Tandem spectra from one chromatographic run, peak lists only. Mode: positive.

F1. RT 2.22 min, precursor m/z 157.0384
strong (>30%): 79.0218
medium (5-30%): 86.0057 95.0112 104.0140
weak (<5%): 69.9994 76.9997 78.9911 80.0268 94.9912 118.9486

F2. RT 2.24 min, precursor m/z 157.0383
strong (>30%): 79.0227
medium (5-30%): 86.9954
weak (<5%): 77.9880 80.0252 86.0037 95.0092 104.0187 105.0368 134.9737

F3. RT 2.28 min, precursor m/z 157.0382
strong (>30%): 79.0228
medium (5-30%): 95.0099 104.0147
weak (<5%): 77.9888 78.9679 79.0827 80.0104 80.0236 86.0035 86.9849 96.0040 97.0055 116.0072 117.0096

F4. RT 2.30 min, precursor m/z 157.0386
strong (>30%): 79.0221
medium (5-30%): 77.9862 86.0049 95.0110
weak (<5%): 76.9912 80.0190 81.0072 86.0285 95.9975 99.0056 104.0142 108.0094 116.0078 118.9467

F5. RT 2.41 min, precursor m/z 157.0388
strong (>30%): 79.0224
medium (5-30%): 86.0090 95.0097 95.9993
weak (<5%): 80.0279 86.9948 116.9954

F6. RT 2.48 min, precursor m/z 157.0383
strong (>30%): 79.0226
medium (5-30%): 86.9927 95.0111 96.0002 104.0124
weak (<5%): 80.0264 107.9937 118.9453

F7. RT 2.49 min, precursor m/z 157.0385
strong (>30%): 79.0219
medium (5-30%): 86.0003 95.0087
weak (<5%): 80.0113 80.0260 86.9946 96.0006 104.0138 107.0002 115.9632 116.0044

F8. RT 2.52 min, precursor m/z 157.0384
strong (>30%): 79.0219
medium (5-30%): 86.0074 95.0080 96.0014 104.0145
weak (<5%): 76.9965 77.9840 80.0250 82.0094 98.1082 99.0057 103.9491 104.1039

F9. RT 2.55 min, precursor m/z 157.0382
strong (>30%): 79.0225
medium (5-30%): 95.0098 104.0151
weak (<5%): 77.9902 79.9855 86.0047 86.9928 95.9313 95.9960 96.0145 128.9985

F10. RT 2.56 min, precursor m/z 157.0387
strong (>30%): 79.0222
medium (5-30%): 95.0093
weak (<5%): 70.0030 78.0184 78.9098 80.0156 82.0100 86.0063 104.0165 116.0036 118.0052 119.9162 146.0087

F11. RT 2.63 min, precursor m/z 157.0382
strong (>30%): 79.0223
medium (5-30%): 95.0085 95.9971 104.0159
weak (<5%): 76.9924 78.0203 80.0249 82.0848 86.0026 86.9936 87.9957 116.9950 120.9645 134.9814

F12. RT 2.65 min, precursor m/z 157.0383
strong (>30%): 79.0219 95.0103
medium (5-30%): 80.0210 86.9927
weak (<5%): 76.9934 78.9464 88.0008 101.0084 104.0147

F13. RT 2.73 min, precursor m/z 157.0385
strong (>30%): 79.0222
medium (5-30%): 80.0256 86.0037 95.0098
weak (<5%): 76.9969 95.9986 104.0179 116.0041 136.9559

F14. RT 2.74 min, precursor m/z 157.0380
strong (>30%): 79.0223
medium (5-30%): 95.0107 104.0155
weak (<5%): 82.0075 86.9842 100.9830 107.9781

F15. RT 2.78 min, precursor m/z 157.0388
strong (>30%): 79.0212
medium (5-30%): 86.0023 95.0074 126.0133
weak (<5%): 81.0167 107.9933 109.9891 120.9603

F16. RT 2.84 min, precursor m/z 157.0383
strong (>30%): 79.0220
medium (5-30%): 95.0107 104.0163
weak (<5%): 80.0246 86.0018 86.9947 87.9229 109.9884 116.0064 120.0474 120.9631

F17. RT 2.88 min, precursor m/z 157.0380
strong (>30%): 79.0219
medium (5-30%): 95.0057 104.0167
weak (<5%): 79.0007 80.0242 82.0097 86.0061 86.9982 88.9912 94.9716 95.9948

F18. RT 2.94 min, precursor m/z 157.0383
strong (>30%): 79.0220
medium (5-30%): 95.0093 104.0171
weak (<5%): 74.9754 81.0180 95.9992 113.9468 116.0068

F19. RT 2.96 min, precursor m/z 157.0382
strong (>30%): 79.0224
medium (5-30%): 95.0094 104.0153 125.0099
weak (<5%): 81.9978 86.9954 105.0220 115.0874

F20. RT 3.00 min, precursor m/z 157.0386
strong (>30%): 79.0222
medium (5-30%): 77.9878 95.0108 104.0166
weak (<5%): 80.0230 86.0028 86.9927 95.9988 125.0190

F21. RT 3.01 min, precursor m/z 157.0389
strong (>30%): 79.0223 95.0101
medium (5-30%): 76.9983 86.0052 89.9897 96.0050 104.0164 112.0217
weak (<5%): 125.0114

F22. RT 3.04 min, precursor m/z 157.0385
strong (>30%): 79.0223
medium (5-30%): 95.0093 95.9984
weak (<5%): 78.9964 79.0747 79.9928 85.9986 104.0128 125.0103

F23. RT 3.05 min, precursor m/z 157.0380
strong (>30%): 79.0219
medium (5-30%): 77.9882 86.0084 95.0081 104.0043
weak (<5%): 80.0313 86.9861 94.0286 96.0000 97.0093 103.9598

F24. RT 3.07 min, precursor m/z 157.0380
strong (>30%): 79.0218
medium (5-30%): 86.0077 88.0026 95.0103 96.0018 116.0111
weak (<5%): 87.0022 104.0077

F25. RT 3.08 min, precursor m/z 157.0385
strong (>30%): 79.0221 95.0090
medium (5-30%): 96.0431
weak (<5%): 77.9887 86.9934 95.9993 97.0741 104.0158 119.9248

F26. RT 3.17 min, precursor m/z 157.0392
strong (>30%): 79.0219
medium (5-30%): 86.0051 86.9921 95.0103 104.0110
weak (<5%): 77.9896 95.9905

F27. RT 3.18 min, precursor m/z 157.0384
strong (>30%): 79.0224
medium (5-30%): 80.0242 86.0039 95.0099
weak (<5%): 88.9417 104.0174 108.0100

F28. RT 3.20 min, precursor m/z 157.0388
strong (>30%): 79.0223
medium (5-30%): 95.0110 104.0134
weak (<5%): 74.9760 85.9894 95.9997 105.0138 120.9547

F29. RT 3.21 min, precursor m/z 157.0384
strong (>30%): 79.0220
medium (5-30%): 80.0256 85.9959 95.0099 104.0169
weak (<5%): 103.0574

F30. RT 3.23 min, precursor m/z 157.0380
strong (>30%): 79.0219
medium (5-30%): 80.0176 86.0033 95.0130 96.0017
weak (<5%): 86.9890 104.0156 146.0075

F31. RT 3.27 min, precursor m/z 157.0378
strong (>30%): 79.0232
medium (5-30%): 78.9167 86.0070 95.0101
weak (<5%): 95.9847

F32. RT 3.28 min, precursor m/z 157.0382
strong (>30%): 79.0220
medium (5-30%): 86.0033 95.0165 104.0155 116.0042
weak (<5%): 95.0021 96.0012 97.0327

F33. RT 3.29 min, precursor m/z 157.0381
strong (>30%): 79.0227
medium (5-30%): 85.8682 86.0059 95.0076 104.0007 132.0190

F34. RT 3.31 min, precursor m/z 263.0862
strong (>30%): 105.0428 132.0451 205.0760 206.0835 208.0733 234.0779 235.0869
medium (5-30%): 73.8875 73.9232 95.0501 104.0208 104.0499 117.0553 133.0491 158.0509 162.0472 178.0675 179.0701 190.0623 193.0915 206.0291 207.0877 233.0694 235.0621 246.0826

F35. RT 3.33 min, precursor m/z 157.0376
strong (>30%): 79.0236
medium (5-30%): 86.0066 86.9943 94.9940 95.0110 104.0141
weak (<5%): 129.0648

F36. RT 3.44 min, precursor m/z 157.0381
strong (>30%): 79.0224 95.0123
medium (5-30%): 77.9884 96.0007 104.0164

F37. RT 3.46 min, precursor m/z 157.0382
strong (>30%): 79.0223
medium (5-30%): 86.9957 95.0130 95.9992 104.0137

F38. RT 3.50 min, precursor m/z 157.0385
strong (>30%): 79.0215
medium (5-30%): 86.0065
weak (<5%): 104.0109 131.9711 154.9651

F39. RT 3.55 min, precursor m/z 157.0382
strong (>30%): 79.0221
medium (5-30%): 78.4933 95.0131 96.5069 104.0144 108.4965 117.5033
weak (<5%): 87.4967

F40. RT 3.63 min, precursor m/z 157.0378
strong (>30%): 79.0232
medium (5-30%): 78.9829 95.0079 104.0139

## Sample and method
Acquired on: Maxis II HD Bruker q-TOF
Run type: standard
Study: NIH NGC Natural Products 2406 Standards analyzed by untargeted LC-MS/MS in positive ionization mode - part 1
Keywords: Natural Products, NIH, Standards, Spectral libraries, Pure compounds
